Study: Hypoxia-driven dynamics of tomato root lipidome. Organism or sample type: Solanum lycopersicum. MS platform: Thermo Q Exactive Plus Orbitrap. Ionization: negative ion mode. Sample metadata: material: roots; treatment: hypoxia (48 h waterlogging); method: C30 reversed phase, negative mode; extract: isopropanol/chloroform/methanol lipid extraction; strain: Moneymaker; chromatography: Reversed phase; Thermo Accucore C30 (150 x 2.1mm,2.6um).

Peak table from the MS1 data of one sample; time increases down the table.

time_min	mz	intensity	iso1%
13.29	113.9875	3.8e5	-
13.29	226.9781	1.2e5	-
13.29	121.0282	1.1e5	-
13.29	697.4822	9.2e4	55
13.29	145.9301	8.3e4	-
13.29	100.9245	7.8e4	-
13.30	798.6081	2.6e5	-
13.30	112.9460	1.1e5	-
13.30	812.5455	6.5e4	-
13.31	113.0238	1.0e5	-
13.33	116.9195	2.9e5	-
13.33	212.9103	1.4e5	-
13.33	138.0185	1.0e5	-
13.33	648.4826	6.9e4	34
13.33	100.9322	5.6e5	-
13.33	580.4948	1.4e5	34
13.40	799.6112	7.1e4	28
13.41	797.6047	5.5e5	-
13.41	100.9322	4.9e5	-
13.41	807.5304	9.5e4	52
13.46	116.9195	2.8e5	-
13.47	854.5925	1.2e5	51
13.47	145.9301	6.2e4	-
13.49	100.9322	4.8e5	-
13.49	134.8934	1.1e5	-
13.51	814.4343	7.6e4	58
13.56	103.0386	9.4e4	-
13.58	113.0235	8.4e4	-
13.60	113.9875	2.4e5	-
13.64	747.5188	3.3e5	44
13.64	778.5612	6.8e4	-
13.65	112.9450	9.1e4	-
13.65	112.9800	8.4e4	-
13.70	116.9198	1.4e5	-
13.70	145.0495	1.6e5	-
13.71	113.9875	2.7e5	-
13.72	702.5084	7.8e4	42
13.73	113.0228	1.1e5	-
13.75	773.5343	4.5e5	47
13.75	100.9322	3.4e5	-
13.75	112.9802	8.2e4	-
13.75	112.9459	8.8e4	-
13.76	146.9225	1.2e5	-
13.78	975.6266	2.8e5	56
13.79	861.5503	3.4e5	52
13.79	829.5800	3.1e5	27
13.79	112.9446	8.5e4	-
13.83	800.5454	1.6e5	53
13.83	248.9604	1.4e5	-
13.83	138.0185	1.1e5	-
13.83	987.6269	7.6e4	-
13.86	112.9457	9.8e4	-
13.86	113.9876	3.1e5	-
13.86	101.9323	7.6e4	-
13.88	131.9144	7.0e4	-
13.90	116.9195	3.5e5	-
13.91	849.5503	2.6e5	-
13.91	112.9800	1.3e5	-
13.91	112.9449	1.2e5	-
13.91	149.9358	3.2e5	-
13.93	850.5540	1.2e5	-
13.96	146.9225	1.3e5	-
13.96	708.5465	9.5e4	-
13.97	112.9802	1.3e5	-
13.99	116.9195	4.0e5	-
13.99	113.0230	1.6e5	-
13.99	837.5738	7.5e4	54
14.02	113.9876	5.0e5	-
14.02	685.4818	3.9e5	43
14.02	117.9350	2.8e5	-
14.02	766.5397	2.7e5	51
14.02	112.9451	1.6e5	-
14.03	786.5295	4.1e5	43
14.03	113.9249	1.9e5	-
14.03	100.9245	1.1e5	9
14.03	113.0218	7.9e4	-
14.03	731.4877	7.9e4	43
14.03	158.9898	7.9e4	-
14.03	226.9781	3.0e5	-
14.05	145.9225	3.7e5	-
14.05	160.9728	1.5e5	-
14.06	113.9875	4.8e5	-
14.06	117.9177	1.3e5	-
14.07	116.9195	4.6e5	-
14.07	146.9222	1.1e5	-
14.08	258.9008	1.1e5	-
14.09	112.9458	1.4e5	-
14.09	146.9222	1.1e5	-
14.10	116.9195	4.4e5	-
14.12	112.9804	1.3e5	-
14.12	146.9223	1.0e5	8
14.13	113.9876	3.9e5	-
14.13	134.8934	1.5e5	-
14.13	112.9458	1.2e5	-
14.13	113.0217	6.4e4	-
14.17	112.9809	9.5e4	-
14.18	112.9801	1.2e5	-
14.18	131.0337	9.5e4	-
14.19	112.9446	9.8e4	-
14.21	134.8934	1.9e5	-
14.22	735.5187	5.3e5	44
14.22	113.9875	3.8e5	-
14.23	146.9225	1.1e5	-
14.25	103.0386	1.0e5	-
14.25	113.0238	9.0e4	-
14.26	146.9225	1.1e5	-
14.28	146.9224	1.2e5	-
14.31	113.9875	4.2e5	-
14.31	954.6598	8.5e4	59
14.32	567.3824	1.7e5	36
14.32	773.5342	1.2e5	55
14.32	778.5607	1.0e5	48
14.33	702.5087	1.9e5	37
14.33	117.9177	1.1e5	-
14.34	116.9196	3.6e5	-
14.34	112.9802	1.3e5	-
14.34	766.5397	6.7e4	-
14.36	112.9448	1.3e5	-
14.37	113.9876	4.8e5	-
14.39	112.9802	1.5e5	-
14.39	146.9223	9.8e4	-
14.40	650.4981	8.5e4	-
14.42	113.0229	1.8e5	-
14.42	582.5106	6.6e4	-
14.43	146.9225	1.1e5	-
14.43	799.5583	2.2e5	47
14.44	754.5398	3.5e5	47
14.46	761.5343	2.1e5	44
14.47	112.9457	1.4e5	-
14.48	113.0222	1.3e5	-
14.48	523.3561	6.2e4	-
14.51	113.9875	4.7e5	-
14.51	842.5922	2.5e5	52
14.51	601.3437	2.0e5	35
14.51	112.9805	1.4e5	-
14.51	146.9226	1.1e5	8
14.51	807.5861	6.8e4	20
14.55	116.9197	3.0e5	-
14.56	113.0231	1.8e5	-
14.58	112.9444	1.1e5	-
14.59	963.6267	2.0e5	-
14.59	146.9224	1.1e5	-
14.60	112.9460	1.4e5	-
14.61	113.0229	1.7e5	-
14.61	825.5743	1.3e5	49
14.61	964.6301	1.2e5	44
14.64	112.9804	1.4e5	-
14.65	587.4684	2.7e5	43
14.68	113.0230	1.9e5	-
14.69	113.9875	5.0e5	-
14.70	146.9224	1.2e5	-
14.72	158.9899	9.4e4	-
14.74	548.3653	2.2e5	22
14.74	112.9449	1.6e5	-
14.75	113.9875	4.9e5	-
14.75	112.9804	1.6e5	-
14.75	146.9225	1.1e5	-
14.75	479.3744	7.2e4	-
14.77	113.0225	1.7e5	-
14.79	146.9221	1.0e5	-
14.81	113.9875	5.2e5	-
14.81	116.9199	3.5e5	-
14.81	989.6426	1.3e5	69
14.82	113.0229	2.1e5	-
14.83	103.0386	1.1e5	-
14.83	146.9213	9.8e4	-
14.85	116.9195	5.5e5	-
14.86	113.9876	5.3e5	-
14.86	117.9350	3.6e5	-
14.87	812.5455	2.9e5	51
14.87	222.8778	1.7e5	-
14.87	112.9460	1.6e5	-
14.87	220.8771	1.2e5	-
14.87	593.3518	8.5e4	56
14.87	118.9255	8.2e4	-
14.88	690.5083	9.4e4	52
14.88	271.0161	6.7e4	-
14.89	145.9225	5.5e5	-
14.89	189.9204	4.4e5	-
14.89	118.9229	2.3e5	-
14.89	112.9804	1.8e5	-
14.89	100.9245	1.5e5	-
14.89	131.9144	1.2e5	14
14.89	213.9102	7.6e4	-
14.89	303.8986	7.3e4	33
14.91	117.9350	4.0e5	-
14.91	117.9273	3.5e5	8
14.91	156.9800	3.2e5	5
14.91	113.9249	2.5e5	-
14.91	142.9279	2.4e5	-
14.91	133.9224	2.1e5	-
14.91	258.9009	2.0e5	-
14.91	117.9177	1.7e5	-
14.91	145.9301	1.7e5	-
14.91	114.9327	1.5e5	-
14.91	101.9323	1.4e5	-
14.91	216.8792	1.2e5	-
14.91	219.8782	1.2e5	-
14.91	114.9885	1.2e5	-
14.91	130.9278	9.9e4	-
14.91	224.8799	9.0e4	-
14.91	221.8784	8.5e4	-
14.91	160.9174	7.9e4	-
14.91	200.8582	6.8e4	-
14.91	101.9400	6.3e4	-
14.92	134.8935	1.1e5	-
14.93	112.9448	1.7e5	-
14.93	749.5342	1.6e5	43
14.93	113.0222	1.5e5	-
14.93	162.8924	6.7e4	-
14.93	197.9625	6.4e4	-
14.95	218.8775	6.6e4	-
14.96	113.0230	1.8e5	-
14.96	112.9805	1.7e5	-
14.97	116.9195	5.3e5	-
14.97	257.9086	7.2e4	-
14.98	173.9253	1.1e5	-
15.01	113.0225	1.7e5	-
15.02	100.9322	5.1e5	-
15.03	112.9459	1.5e5	-
15.04	792.5767	2.0e5	52
15.05	754.5400	1.3e5	54
15.05	677.5845	7.3e4	36
15.06	756.5546	6.2e4	61
15.08	113.9876	4.0e5	-
15.09	717.5276	4.5e5	-
15.09	112.9444	1.2e5	-
15.11	718.5306	1.1e5	-
15.12	833.6017	8.3e4	21
15.12	857.6113	8.2e4	-
15.13	112.9455	1.2e5	-
15.15	113.0231	1.5e5	-
15.17	100.9322	3.7e5	-
15.18	145.0495	1.9e5	-
15.19	856.6079	1.4e5	-
15.20	989.6424	1.8e5	62
15.20	814.5592	6.9e4	-
15.21	113.9876	4.1e5	-
15.22	584.5263	4.7e5	40
15.22	652.5139	4.6e5	43
15.22	113.0231	1.9e5	-
15.23	698.5044	1.0e5	-
15.24	113.0220	8.2e4	-
15.25	146.9225	1.3e5	6
15.31	117.9350	2.6e5	-
15.31	112.9800	1.4e5	-
15.32	180.9724	9.2e4	-
15.33	116.9198	3.8e5	-
15.33	138.0185	1.3e5	-
15.33	863.5659	1.0e5	51
15.35	977.6422	7.7e4	-
15.38	248.9604	5.5e5	-
15.40	149.9358	3.5e5	-
15.40	112.9452	1.6e5	-
15.41	117.9350	4.1e5	-
15.43	112.9803	1.4e5	-
15.43	342.8551	1.1e5	-
15.43	294.9504	7.0e4	14
15.43	145.0859	6.7e4	-
15.45	134.8934	2.5e5	-
15.45	341.8575	9.1e4	-
15.45	160.9782	7.9e4	-
15.45	134.9206	7.0e4	-
15.47	113.9876	5.3e5	-
15.47	117.9350	4.5e5	-
15.47	258.9008	3.6e5	-
15.47	113.9249	2.8e5	-
15.47	142.9279	2.2e5	-
15.47	112.9802	1.7e5	-
15.47	158.9899	1.1e5	-
15.48	113.0235	1.9e5	-
15.48	200.8583	1.3e5	-
15.48	261.9142	7.8e4	-
15.49	259.9007	7.6e4	-
15.50	112.9809	1.4e5	-
15.52	117.9350	3.8e5	-
15.52	844.6077	2.7e5	58
15.52	113.0227	1.9e5	-
15.52	814.6059	6.2e4	51
15.53	113.9875	5.2e5	-
15.53	699.4976	9.6e4	-
15.54	112.9895	8.8e4	-
15.57	113.0229	1.9e5	-
15.58	117.9350	4.0e5	-
15.58	113.9249	2.4e5	-
15.58	113.9875	5.5e5	-
15.62	749.5343	1.9e5	44
15.64	956.6754	3.1e5	55
15.64	112.9459	1.6e5	-
15.65	116.9197	4.6e5	-
15.69	146.9223	1.2e5	-
15.69	112.9803	1.6e5	-
15.71	134.8934	1.8e5	-
15.71	112.9445	1.2e5	-
15.71	158.9898	1.1e5	-
15.71	930.6597	8.9e4	-
15.73	768.5554	2.2e5	51
15.73	113.0227	1.8e5	-
15.73	117.9350	3.1e5	-
15.75	112.9459	1.6e5	-
15.76	113.9875	5.1e5	-
15.76	112.9803	1.5e5	-
15.78	117.9350	3.9e5	-
15.79	142.9278	2.4e5	-
15.87	160.8916	6.3e4	-
15.87	117.9350	4.6e5	-
15.89	112.9448	1.7e5	-
15.92	117.9350	4.4e5	-
15.92	113.9875	5.4e5	-
15.92	113.9249	2.8e5	-
15.92	112.9883	1.8e5	-
15.93	113.0227	2.1e5	-
15.94	844.6077	2.7e5	52
15.94	547.3618	7.5e4	-
15.95	173.9253	1.0e5	-
15.96	112.9802	1.7e5	-
15.96	112.9808	1.5e5	-
15.96	589.4842	7.8e4	47
15.97	738.5505	1.1e5	46
15.97	826.5609	9.7e4	37
15.97	713.5220	7.6e4	-
15.98	112.9461	1.7e5	-
15.99	666.5296	2.9e5	-
16.02	113.9875	5.4e5	-
16.02	117.9350	4.2e5	-
16.02	113.0230	1.8e5	-
16.02	598.5420	2.4e5	46
16.02	667.5330	1.2e5	30
16.03	856.6078	2.0e5	52
16.03	112.9803	1.6e5	-
16.03	712.5195	1.5e5	-
16.05	113.9249	2.9e5	-
16.05	756.5554	2.4e5	47
16.07	114.9327	1.8e5	-
16.08	832.6078	2.8e5	51
16.08	117.9177	2.2e5	-
16.10	142.9278	2.8e5	-
16.11	112.9808	1.5e5	-
16.12	130.9277	1.4e5	-
16.12	199.8504	9.0e4	-
16.16	160.9344	8.2e4	-
16.19	113.9249	3.8e5	-
16.19	535.4159	3.7e5	36
16.19	117.9177	2.3e5	-
16.19	112.9803	1.7e5	-
16.19	158.9677	6.6e4	-
16.20	815.5643	3.5e5	28
16.22	134.8934	3.5e5	-
16.22	113.0231	2.1e5	-
16.22	200.8582	1.9e5	-
16.23	112.9449	1.7e5	-
16.23	134.9206	8.9e4	-
16.23	259.9006	1.3e5	-
16.26	112.9459	1.7e5	-
16.27	258.9007	5.1e5	-
16.27	827.5923	8.5e4	55
16.28	113.9875	5.5e5	-
16.28	134.8934	3.6e5	-
16.28	112.9809	1.5e5	-
16.28	136.8904	1.1e5	-
16.30	256.9062	6.4e4	-
16.30	114.9327	2.3e5	-
16.30	113.0233	2.0e5	-
16.30	112.9802	1.7e5	-
16.30	112.9874	1.7e5	-
16.30	158.9897	1.0e5	-
16.31	189.9203	5.4e5	-
16.31	156.9800	4.8e5	-
16.31	101.9400	1.0e5	-
16.31	102.9304	6.5e4	-
16.36	117.9177	2.5e5	-
16.39	142.9278	3.3e5	-
16.39	303.8985	1.2e5	27
16.40	146.9207	1.7e5	-
16.40	101.9227	6.8e4	-
16.41	100.9447	6.5e4	-
16.42	117.9177	2.4e5	-
16.42	130.9277	1.6e5	-
16.47	131.9144	1.8e5	-
16.47	160.8916	8.3e4	-
16.48	585.3772	3.9e5	-
16.48	756.5551	2.3e5	-
16.48	517.3897	1.7e5	-
16.49	100.9244	2.1e5	-
16.50	112.9895	8.0e4	-
16.51	586.3807	1.6e5	24
16.51	190.9203	7.5e4	-
16.52	100.9245	2.2e5	-
16.52	112.9802	1.7e5	-
16.52	112.9458	1.7e5	-
16.52	757.5584	1.3e5	-
16.52	158.9677	6.5e4	-
16.53	206.8826	6.1e4	-
16.54	113.0226	1.8e5	-
16.56	112.9445	1.2e5	-
16.58	336.8557	8.5e4	-
16.59	100.9245	2.0e5	-
16.59	112.9804	1.5e5	-
16.60	112.9801	1.4e5	-
16.64	103.0386	1.3e5	-
